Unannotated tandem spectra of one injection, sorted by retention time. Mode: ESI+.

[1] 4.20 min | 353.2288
ProductMz:
95.0508,109.0978,150.0692,156.0808,181.0828,185.0544,191.1229,209.0541,209.1232,211.0890,225.2176,235.1300,244.9940,253.0799,269.0703,335.2264,346.7028,353.2287
I:
153,229,216,185,235,172,153,204,165,197,172,159,210,178,165,178,165,999

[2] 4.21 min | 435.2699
ProductMz:
95.0857,115.0437,139.1133,182.1052,203.1135,219.0913,269.1814,310.1678,336.1605,359.1456,373.2375,389.1824,393.2236,417.2219,433.0869,433.2237,433.2642,435.2714
I:
243,257,285,228,335,221,250,214,307,250,392,228,250,228,257,678,585,999

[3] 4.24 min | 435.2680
ProductMz:
143.0867,152.1156,161.0877,164.0647,217.1030,220.1063,222.0933,250.1656,270.0871,284.1824,350.7040,375.1443,383.2296,402.1985,433.2222,433.2554,433.3487,435.2736
I:
261,238,292,261,261,300,254,300,246,246,261,300,353,277,269,446,300,999

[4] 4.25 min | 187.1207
ProductMz:
99.0548,159.1008,165.0074,167.0217,168.0785,169.0947,169.9893,173.1167,184.0804,187.1207
I:
99,80,88,95,23,99,160,141,156,999

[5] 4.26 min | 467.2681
ProductMz:
98.9715,99.0447,121.0380,122.0436,198.0901,203.1504,222.1008,224.1429,239.0888,266.1188,267.1790,298.1479,305.1866,341.0195,368.2260,465.2116,465.2460,467.2613
I:
261,252,269,278,295,252,304,304,295,252,321,252,252,269,287,374,313,999

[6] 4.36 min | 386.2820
ProductMz:
95.0838,119.0655,162.1015,182.0929,183.1063,199.1061,211.1411,215.1562,217.1618,236.0990,245.1187,253.1528,295.0508,303.1964,318.2336,340.2721,371.2127,386.2787
I:
223,216,230,635,209,216,243,203,290,257,277,209,209,209,203,203,216,999

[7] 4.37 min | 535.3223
ProductMz:
82.0719,93.0653,209.1115,209.1490,218.1047,227.1432,251.1215,309.1738,325.6765,326.1582,475.2925,479.2778,485.3088,519.2761,519.3258,533.2557,533.3141,535.3231
I:
153,171,166,166,157,153,176,240,213,171,176,157,157,157,250,171,199,999

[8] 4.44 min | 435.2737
ProductMz:
165.0556,167.0702,171.1151,225.1782,227.1317,228.1554,231.0886,231.1200,233.0575,243.1653,255.2346,380.2717,393.2543,419.2206,433.2230,433.2573,433.2992,435.2736
I:
226,250,282,226,266,234,226,274,282,250,435,250,226,250,677,330,250,999

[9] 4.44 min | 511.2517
ProductMz:
85.0664,121.0640,143.1060,173.0927,185.0729,195.1131,224.1543,225.1124,241.0971,269.0174,315.1709,339.0523,393.2227,477.3519,491.2796,493.2486,507.4914,511.2477
I:
263,309,390,263,254,509,263,263,281,336,327,272,263,281,454,281,272,999

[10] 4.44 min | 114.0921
ProductMz:
96.0843,114.0902
I:
208,999

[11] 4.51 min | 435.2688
ProductMz:
129.0720,139.0521,171.1180,235.1177,251.1194,311.0240,354.1060,368.2335,389.2254,399.2211,414.2373,415.2309,419.2010,425.7749,433.2067,433.2631,433.3777,435.2713
I:
101,136,117,128,117,109,105,120,136,152,101,148,109,105,183,148,109,999

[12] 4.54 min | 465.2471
ProductMz:
95.0469,133.0693,166.1067,173.1587,227.1267,245.1426,249.1049,284.2127,297.1350,301.0986,305.1534,383.1089,393.7135,429.2408,447.2469,463.2193,463.2628,465.2505
I:
229,172,191,267,261,325,363,216,261,210,210,267,178,344,178,191,344,999

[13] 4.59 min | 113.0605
ProductMz:
84.8169,94.6357,113.0615
I:
221,133,999

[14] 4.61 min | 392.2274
ProductMz:
95.0839,109.0965,113.0607,113.0848,114.0630,115.0624,147.0234,165.1151,177.0644,178.9802,261.1430,297.2206,358.2145,365.1986,373.2382,375.2225,377.2056,392.2286
I:
34,29,999,45,99,32,31,29,27,30,31,31,29,31,28,35,31,199

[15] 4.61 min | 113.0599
ProductMz:
96.0827,113.0590
I:
928,999

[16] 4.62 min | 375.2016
ProductMz:
112.9997,113.0593,114.0610,121.0996,129.0700,147.0820,149.0612,155.1098,187.1003,214.1004,227.0717,267.1111,337.2171,359.2405,361.3346,373.2169,373.2858,375.2065
I:
190,999,503,204,231,211,217,238,299,245,211,190,238,238,197,217,299,299

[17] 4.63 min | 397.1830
ProductMz:
127.0664,169.0846,199.1345,211.1422,221.0858,222.1501,235.1364,240.2329,263.0774,280.1680,280.1918,285.1371,293.1763,308.1443,375.6581,379.1982,379.2563,397.1853
I:
64,75,82,75,84,80,75,69,73,80,135,66,64,64,69,86,66,999

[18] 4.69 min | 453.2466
ProductMz:
109.0651,123.0820,129.0924,155.1096,165.0637,172.0650,185.0924,197.0517,209.0852,211.0890,213.1483,227.0534,283.2333,430.2082,446.7165,451.2276,451.2695,453.2474
I:
351,166,151,241,151,221,166,151,151,161,161,181,156,161,196,221,261,999

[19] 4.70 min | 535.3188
ProductMz:
109.1026,133.0940,137.0470,184.0738,184.1210,238.2183,251.1247,261.1491,283.1731,293.2271,334.2101,346.2062,403.7064,519.2902,519.3342,533.3009,533.3546,535.3221
I:
232,207,245,659,232,201,232,214,226,232,201,207,220,214,459,245,232,999

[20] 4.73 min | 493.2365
ProductMz:
91.0533,105.0717,107.0900,220.1005,262.1508,281.1725,289.1535,319.1580,341.1519,369.6527,370.1009,435.1749,447.2301,473.1722,475.2433,491.2652,491.2968,493.2399
I:
164,169,169,180,164,169,164,174,174,211,164,227,164,180,164,217,259,999

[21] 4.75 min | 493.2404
ProductMz:
177.0876,193.1210,231.1174,242.1032,251.1334,267.1254,269.1580,293.2128,315.2064,327.1477,365.1897,404.6984,454.3326,457.3386,490.3501,491.2673,491.3004,493.2408
I:
56,53,53,56,60,53,50,65,54,57,50,57,51,54,57,117,126,999

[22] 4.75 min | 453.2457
ProductMz:
125.0604,125.0983,129.0582,154.1163,165.0532,227.1279,229.0408,247.1271,255.2542,269.0992,273.1390,279.2246,333.2139,336.1818,437.2621,451.2242,451.2652,453.2447
I:
182,193,170,176,165,233,187,193,187,210,193,165,238,170,187,267,482,999

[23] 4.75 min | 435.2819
ProductMz:
93.0709,97.0276,104.0594,121.0400,125.0972,139.0520,175.1083,189.1153,228.1345,245.1397,275.1371,393.7088,415.3047,417.2178,417.2710,420.2122,433.2576,435.2806
I:
178,130,118,118,181,196,122,118,122,185,137,122,148,130,211,137,263,999

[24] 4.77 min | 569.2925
ProductMz:
125.0959,161.1289,171.0986,255.1172,261.1837,269.1709,287.1628,328.0269,361.1930,381.1877,524.2946,549.3101,557.7906,567.2640,567.3050,567.3245,567.3654,569.2908
I:
113,109,117,147,113,124,143,151,132,230,124,121,117,151,196,158,166,999

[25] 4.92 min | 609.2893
ProductMz:
183.1008,203.8008,241.0882,261.1295,277.1761,291.1605,347.2033,348.9868,367.2252,390.1649,425.2079,427.1525,466.1415,537.3444,606.3620,607.2994,607.3441,609.2895
I:
239,261,253,239,239,231,239,231,239,268,231,231,231,239,306,268,574,999

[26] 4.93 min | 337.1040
ProductMz:
83.0799,107.0879,151.0857,163.1477,171.1153,191.0347,192.1097,192.1318,229.0708,261.1521,284.0850,300.2248,305.1725,315.1219,319.1542,321.1711,335.2214,337.1067
I:
180,265,162,132,144,162,223,193,199,126,126,138,150,150,187,211,415,999

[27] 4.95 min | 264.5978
ProductMz:
105.0715,125.0248,133.0650,134.0673,142.9822,143.0084,153.0501,174.1030,185.0974,189.1372,201.1595,227.0581,235.1204,237.0205,237.9965,244.0873,245.0777,263.0438
I:
272,314,999,223,272,206,371,190,239,231,198,190,215,248,248,182,206,231

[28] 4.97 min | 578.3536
ProductMz:
177.0533,185.0976,189.1151,199.1368,203.1389,205.1248,209.1115,277.1726,301.1405,322.2104,337.1050,377.2337,437.1875,478.6936,525.3148,545.2923,545.3647,576.3163
I:
523,555,602,539,618,555,507,539,571,602,523,698,539,523,618,682,666,999

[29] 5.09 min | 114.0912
ProductMz:
97.0687,114.0927
I:
239,999

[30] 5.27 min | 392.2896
ProductMz:
97.1021,110.0710,156.0762,181.0529,195.1354,211.0915,247.2085,249.0782,268.2684,275.1173,281.2420,349.0756,355.2835,359.1977,373.1637,373.1906,375.2478,392.2867
I:
204,401,430,182,241,233,182,248,277,197,204,226,350,241,219,292,190,999

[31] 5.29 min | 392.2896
ProductMz:
95.0506,156.0780,174.1063,183.1146,215.1675,227.0589,234.0955,249.1536,291.1975,315.1984,327.1729,329.2474,334.1851,355.2869,357.2251,376.2245,385.2081,392.2943
I:
268,521,246,217,217,217,268,217,232,217,224,217,297,239,637,246,246,999

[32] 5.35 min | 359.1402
ProductMz:
95.0870,109.0921,123.1195,135.1188,136.9288,163.0664,201.1458,208.8583,218.0755,228.0717,305.1158,324.1239,341.1295,342.8460,343.2112,357.0691,357.2059,359.1434
I:
272,231,248,305,388,297,405,272,248,264,363,297,429,239,314,272,363,999

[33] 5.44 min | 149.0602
ProductMz:
105.0301,149.0578
I:
555,999

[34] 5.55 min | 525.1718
ProductMz:
127.1088,135.1140,147.0689,169.0945,173.1323,205.1306,223.1747,224.1993,315.1041,329.2440,337.2720,417.0018,495.3761,508.3538,522.2648,523.2440,523.3319,525.1727
I:
89,114,92,92,114,98,123,98,105,92,178,101,101,98,111,92,135,999

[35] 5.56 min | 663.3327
ProductMz:
149.1118,175.1031,185.0975,189.1127,227.1264,243.0401,249.1071,267.1982,295.2045,330.1878,419.2456,437.2194,453.3317,475.2308,602.3560,661.3876,661.4216,663.3342
I:
65,74,82,101,99,63,145,69,74,65,63,76,72,175,78,151,72,999

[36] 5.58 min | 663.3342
ProductMz:
201.1141,229.1611,249.1079,259.1440,288.1704,303.1677,321.1418,337.1058,396.2295,437.2186,440.3486,455.3174,475.2579,475.2958,551.4076,661.3845,661.4809,663.3334
I:
95,97,167,105,85,87,110,85,85,142,87,97,105,115,92,155,150,999

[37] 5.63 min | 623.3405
ProductMz:
195.0993,197.0765,207.0889,227.1279,245.1494,245.9452,251.1885,255.1874,292.1192,353.2142,424.1978,435.2367,464.2039,583.3196,606.1935,619.3804,621.3616,623.3429
I:
241,166,166,202,131,171,140,136,184,162,131,171,131,145,140,153,232,999

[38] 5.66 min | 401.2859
ProductMz:
99.0825,159.0768,245.1436,271.1487,288.1544,294.0597,296.2665,301.1920,307.2741,314.1472,320.1265,344.2635,373.2145,377.1683,382.1623,389.6933,399.2093,401.2866
I:
162,151,124,140,173,140,184,162,151,162,173,135,184,146,178,205,135,999

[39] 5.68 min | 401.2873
ProductMz:
127.0798,152.1206,157.0901,167.1066,209.1923,229.1407,243.0497,245.0657,267.1985,273.0770,304.1403,307.2496,345.8208,355.3139,387.7105,389.1078,399.2411,401.2863
I:
87,101,98,98,115,84,84,94,94,87,87,87,112,91,94,115,122,999

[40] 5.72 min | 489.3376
ProductMz:
108.0896,111.0853,134.0811,233.0911,235.1449,236.1568,283.1982,299.1695,301.2052,329.2107,341.2028,395.2871,407.2384,442.2736,469.3454,487.2656,487.3768,489.3387
I:
121,99,114,99,99,103,107,125,103,103,103,103,99,129,129,184,206,999

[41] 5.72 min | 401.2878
ProductMz:
94.9361,95.0856,159.0779,189.1099,204.1846,253.1904,263.0799,263.1024,283.0585,283.2897,292.0954,296.2929,319.1112,336.1344,373.1792,383.2564,385.3059,401.2893
I:
169,119,129,154,129,129,134,174,119,154,149,154,129,124,124,139,134,999

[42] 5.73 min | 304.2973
ProductMz:
91.0543,125.1005,212.2389,236.1965,256.1906,261.0939,262.0666,264.0757,269.2103,304.2958
I:
208,291,150,225,208,142,183,166,191,999

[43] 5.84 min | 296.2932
ProductMz:
82.0232,109.1024,123.0796,183.1061,193.1240,208.1392,209.1518,223.0915,268.1561,277.2191,279.2387,296.2971
I:
148,114,137,160,114,91,126,86,217,154,137,999

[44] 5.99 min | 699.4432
ProductMz:
117.0638,183.1007,189.1140,223.1748,233.1551,245.1402,277.0930,283.2028,386.2175,397.2972,453.3147,511.3415,661.4207,667.4009,697.2651,697.3896,697.4222,699.4426
I:
89,84,81,108,84,81,96,81,86,79,101,81,89,79,89,121,111,999

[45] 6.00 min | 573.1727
ProductMz:
83.0853,123.0806,141.0907,153.0872,171.0840,233.0831,268.0485,278.1814,309.2176,381.0959,397.2971,419.2577,451.1385,497.3415,558.3795,570.7879,571.3737,573.1734
I:
13,20,14,15,13,30,12,13,13,24,13,13,22,12,13,15,16,999

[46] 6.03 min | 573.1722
ProductMz:
121.0796,133.0847,169.0507,211.1844,278.2149,295.1867,297.1548,302.1465,343.0819,349.1543,372.2339,381.0926,403.2340,412.1849,520.4362,530.3965,570.3730,573.1745
I:
38,34,36,35,34,42,41,37,35,34,35,36,38,35,40,34,37,999

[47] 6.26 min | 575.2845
ProductMz:
80.0546,117.0917,147.0759,163.0787,199.0325,221.0790,227.0918,236.1413,245.1399,295.2006,321.0634,367.2130,414.2184,455.3318,509.5661,533.0311,573.3430,575.2834
I:
94,99,89,75,77,80,80,77,89,77,77,80,87,109,94,85,204,999

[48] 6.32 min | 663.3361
ProductMz:
133.0824,170.1061,184.0695,227.1272,283.1146,314.2882,318.1837,335.1788,367.2443,411.3038,437.2986,543.3886,561.4025,583.4501,627.4531,633.4114,661.4017,663.3367
I:
54,66,61,54,106,61,55,54,59,62,66,180,96,61,74,64,71,999

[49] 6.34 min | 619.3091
ProductMz:
98.9834,153.0577,183.0927,189.1730,251.0845,281.0420,301.2089,319.2431,321.2138,345.2763,393.1562,415.3240,499.3591,500.3723,540.3503,541.3633,605.5617,619.3107
I:
51,54,46,72,56,59,48,46,50,61,46,48,107,115,53,51,58,999

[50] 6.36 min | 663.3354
ProductMz:
177.1251,314.1578,337.2421,352.2125,363.2483,411.4091,501.3829,536.2881,543.3256,543.3889,544.3842,562.4034,563.3982,644.3600,661.0784,661.3735,661.4095,663.3349
I:
42,52,42,52,46,39,43,54,44,159,72,61,63,52,48,48,44,999

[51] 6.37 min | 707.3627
ProductMz:
167.1066,177.1092,184.0723,241.1719,275.1311,331.1370,365.1395,387.2362,409.2671,485.3047,587.4155,588.4141,589.4230,627.4017,628.4072,689.4041,705.4234,707.3636
I:
59,45,74,48,52,48,51,48,55,46,217,68,67,62,48,46,77,999

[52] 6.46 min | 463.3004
ProductMz:
90.0583,99.1220,152.1006,165.0788,192.9938,199.1310,201.1624,219.0997,233.0637,243.1610,273.1555,275.0678,305.0782,333.1943,419.3391,461.1839,461.2966,463.3048
I:
217,263,310,194,232,209,194,225,248,225,209,194,263,240,201,225,194,999

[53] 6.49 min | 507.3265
ProductMz:
95.0885,97.1022,101.0606,133.0856,173.0668,177.1151,179.1049,210.1177,224.1040,298.1717,325.2596,392.2130,396.2501,473.3667,504.3074,505.3144,505.3603,507.3263
I:
153,166,157,278,162,153,208,157,157,166,162,157,180,166,204,190,254,999

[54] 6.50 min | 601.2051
ProductMz:
133.0731,164.0774,178.1149,189.1292,229.0741,233.0810,234.0835,235.1359,246.1485,259.1637,312.3212,369.1357,381.0937,399.2249,407.2950,421.2624,479.1644,601.2042
I:
157,131,146,127,112,172,180,131,138,120,120,123,217,116,112,161,116,999

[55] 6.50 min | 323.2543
ProductMz:
98.0011,142.1335,153.1291,162.1267,179.1529,197.1549,225.1486,252.1207,315.1077,321.2382
I:
999,666,969,818,606,696,666,757,545,696

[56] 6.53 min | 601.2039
ProductMz:
139.1082,152.9663,175.1213,183.8990,193.1209,224.1812,353.1578,381.0891,385.2119,411.3193,415.1773,415.2483,424.3165,479.1680,525.2802,581.3777,583.4453,601.2024
I:
119,127,127,169,135,152,144,174,127,127,123,182,131,127,144,123,127,999

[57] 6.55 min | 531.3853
ProductMz:
120.0844,127.1154,157.1001,158.0748,169.1488,239.0946,287.2486,337.1611,337.2013,343.1774,349.1910,356.1546,379.2474,384.2863,436.3007,519.0099,529.3047,531.3879
I:
115,145,141,149,145,132,132,145,115,115,149,158,124,124,141,171,137,999

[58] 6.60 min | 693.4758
ProductMz:
87.0489,165.0944,167.1040,207.0205,227.1734,247.1714,250.1768,289.2135,385.2206,393.7056,395.2007,435.3245,578.3052,633.4620,649.2728,651.9752,690.3965,693.4777
I:
76,56,60,68,62,64,60,62,58,72,58,64,70,62,62,78,58,999

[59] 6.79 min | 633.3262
ProductMz:
123.1173,127.0798,195.0635,209.1549,218.0108,237.0731,242.1068,243.1180,266.1124,293.1895,355.2313,369.2011,504.2901,513.3749,514.3743,554.3734,631.4124,633.3260
I:
49,40,51,37,45,42,40,43,38,43,49,38,37,177,51,49,80,999

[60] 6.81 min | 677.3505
ProductMz:
84.0446,117.0767,119.0827,141.1664,149.1117,170.0825,173.0798,251.1254,351.2502,427.2673,429.3445,557.3977,558.4032,575.4471,576.4216,597.4487,675.4125,677.3509
I:
37,38,34,35,53,38,37,34,109,36,37,114,49,40,44,40,40,999

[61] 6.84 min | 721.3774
ProductMz:
203.0049,239.0971,255.2155,261.1222,287.1458,347.2244,379.1729,415.2619,601.4320,602.4341,619.4594,620.4520,621.4518,629.3761,638.1143,718.4410,719.4234,721.3734
I:
45,47,48,55,45,58,55,45,119,63,47,50,48,60,53,53,56,999

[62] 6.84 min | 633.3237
ProductMz:
159.1529,176.1054,179.1684,183.0975,189.1177,226.1351,231.1306,445.3309,466.2560,472.2827,509.3316,513.3677,553.4243,585.3787,595.4095,620.4798,631.3881,633.3237
I:
113,141,113,121,113,105,113,121,121,113,109,145,117,113,173,117,125,999

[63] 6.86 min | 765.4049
ProductMz:
121.0312,153.0698,165.0531,229.1461,276.1951,385.1728,509.3325,573.3891,645.4521,646.4432,663.4603,664.4696,665.4628,745.4150,761.5518,763.4033,763.4509,765.4047
I:
90,107,113,84,84,101,87,127,191,92,118,113,110,87,95,92,98,999

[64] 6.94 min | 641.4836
ProductMz:
164.9816,177.1166,221.1369,236.1538,255.2300,265.1707,271.2664,272.2710,327.2091,363.2592,467.7335,505.3185,609.4371,625.4550,631.8884,638.5035,639.3737,641.4749
I:
258,276,319,276,870,284,474,336,301,284,276,276,284,362,293,276,336,999

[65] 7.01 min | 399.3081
ProductMz:
137.1330,161.1341,177.1646,187.0289,189.1647,290.2537,296.2900,297.2129,351.1886,353.2929,365.3611,380.1633,380.2526,380.4196,380.7498,381.3329,382.3292,399.3087
I:
47,59,49,74,54,76,103,66,49,56,66,52,69,69,81,59,71,999

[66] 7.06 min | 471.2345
ProductMz:
129.0561,133.0938,134.0882,142.9396,143.0729,173.9666,175.1427,195.1254,249.1854,305.9696,319.2005,391.2710,391.3393,392.3452,393.8278,441.3113,469.2941,471.2341
I:
95,118,118,81,81,92,118,110,81,92,118,132,430,129,99,95,73,999

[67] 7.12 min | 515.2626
ProductMz:
89.0587,133.0885,134.0907,135.0910,144.0729,157.0028,183.0552,208.1108,231.1225,239.1505,245.2186,271.1815,435.3651,437.3686,460.2872,469.3205,482.3088,515.2592
I:
130,133,115,123,97,159,101,101,144,105,112,108,184,112,115,115,137,999

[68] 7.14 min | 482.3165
ProductMz:
101.0228,111.1191,117.0920,133.0921,135.1258,163.0589,178.1098,217.0504,243.1212,259.2635,282.1452,371.2590,405.2524,425.2412,452.3873,467.2606,468.3073,482.3159
I:
275,260,260,252,252,236,268,228,212,260,244,212,212,244,315,228,220,999

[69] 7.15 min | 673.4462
ProductMz:
175.1456,177.1172,184.0724,189.1076,195.0135,285.1705,293.1590,345.1510,371.2398,420.0377,427.1982,457.3495,461.3090,529.3151,637.3578,663.3643,671.4350,673.4509
I:
86,97,71,81,89,81,79,69,66,79,99,76,81,79,71,86,132,999

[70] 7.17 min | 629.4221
ProductMz:
89.0539,121.1015,159.0755,159.1157,169.0428,177.1117,223.1153,246.1391,415.2519,449.2578,466.3392,547.1848,547.4131,611.4938,615.4521,626.4987,627.9101,629.4205
I:
82,82,58,82,58,120,73,60,122,60,77,77,67,67,62,62,88,999

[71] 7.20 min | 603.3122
ProductMz:
93.0710,158.0899,167.1038,189.1675,205.1191,219.1205,221.0763,246.1421,256.0186,483.3662,484.3572,523.3661,524.3592,524.4321,551.7686,559.3445,583.0121,603.3151
I:
74,72,57,72,61,69,69,69,59,101,59,72,63,63,72,69,69,999

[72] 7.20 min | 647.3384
ProductMz:
97.0688,177.1381,239.0874,249.1255,251.0908,277.1858,310.1253,331.1720,391.2432,399.3321,479.3516,491.7790,527.3902,528.3934,537.3163,627.5057,645.3925,647.3407
I:
51,50,57,43,38,37,38,38,44,43,39,47,113,57,37,46,42,999

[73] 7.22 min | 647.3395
ProductMz:
91.0760,129.0651,175.1294,177.1116,265.0893,266.1088,268.1659,272.1034,273.1819,287.1407,374.2342,483.3737,527.3907,528.4006,540.2238,543.3826,589.3911,647.3400
I:
41,35,36,45,52,37,46,43,35,53,37,47,234,41,36,57,37,999

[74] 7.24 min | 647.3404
ProductMz:
111.0978,177.1088,203.1528,213.1333,236.0067,265.0992,283.1044,335.1200,424.3167,433.0952,447.3724,462.2707,489.3791,527.3889,528.3958,543.4452,567.4484,647.3400
I:
46,33,32,33,40,73,32,34,34,32,33,34,32,150,86,33,67,999

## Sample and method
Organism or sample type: Homo sapiens
Acquired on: maXis
Preparation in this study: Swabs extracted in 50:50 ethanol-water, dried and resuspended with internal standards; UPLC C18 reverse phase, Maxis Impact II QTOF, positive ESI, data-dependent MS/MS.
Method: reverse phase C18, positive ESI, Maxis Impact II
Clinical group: healthy
Time: Week 9
Material: skin swab, chest
Data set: Lululemon clothes study
